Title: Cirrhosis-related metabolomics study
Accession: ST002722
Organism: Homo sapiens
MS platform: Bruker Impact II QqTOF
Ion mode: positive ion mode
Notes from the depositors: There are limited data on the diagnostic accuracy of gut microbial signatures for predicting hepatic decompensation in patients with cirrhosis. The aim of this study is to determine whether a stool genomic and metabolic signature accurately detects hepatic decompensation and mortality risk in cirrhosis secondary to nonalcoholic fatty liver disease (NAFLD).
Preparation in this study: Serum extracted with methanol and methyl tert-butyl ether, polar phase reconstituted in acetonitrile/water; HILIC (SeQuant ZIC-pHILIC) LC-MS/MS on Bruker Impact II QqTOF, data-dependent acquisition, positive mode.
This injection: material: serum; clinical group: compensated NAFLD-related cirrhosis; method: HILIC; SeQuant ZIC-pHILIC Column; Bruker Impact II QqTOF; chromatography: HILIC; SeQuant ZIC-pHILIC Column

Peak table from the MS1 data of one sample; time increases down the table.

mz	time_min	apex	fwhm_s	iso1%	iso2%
168.075	0.21	5.1e2	14	-	-
137.076	0.21	3.9e2	7	-	-
696.935	0.24	4.3e2	14	-	-
368.073	0.26	4.3e2	4	-	-
251.191	0.27	6.3e2	33	-	-
141.119	0.27	6.2e2	14	-	-
153.071	0.30	5.4e2	13	-	-
344.232	0.30	5.0e2	6	-	-
360.328	0.30	4.1e2	14	-	-
420.340	0.30	7.4e2	8	-	-
229.205	0.30	3.8e2	16	-	-
109.081	0.33	4.9e2	8	-	-
166.104	0.36	7.7e2	10	-	-
172.138	0.36	3.4e2	9	-	-
391.291	0.37	6.7e2	22	-	-
314.154	0.37	5.7e2	9	-	-
344.234	0.40	4.6e2	6	-	-
171.108	0.41	5.6e2	27	-	-
89.064	0.44	8.9e2	11	-	-
211.177	0.44	4.1e2	4	-	-
269.254	0.45	6.1e2	25	-	-
682.499	0.46	5.2e2	17	-	-
382.090	0.46	4.7e2	13	-	-
153.072	0.47	4.1e2	4	-	-
345.215	0.48	7.0e2	23	-	-
347.203	0.48	5.9e2	10	-	-
137.076	0.48	5.5e2	8	-	-
115.091	0.48	4.5e2	9	-	-
73.069	0.48	6.5e2	6	-	-
664.468	0.48	6.3e2	20	-	-
239.155	0.48	5.8e2	7	-	-
339.350	0.51	7.6e2	13	-	-
368.073	0.51	6.3e2	28	-	-
168.074	0.52	8.1e2	4	-	-
364.054	0.52	6.1e2	18	-	-
251.995	0.52	4.1e2	3	-	-
141.119	0.54	6.5e2	21	-	-
420.338	0.56	6.6e2	12	-	-
101.064	0.56	5.9e2	16	-	-
152.087	0.57	5.9e2	34	-	-
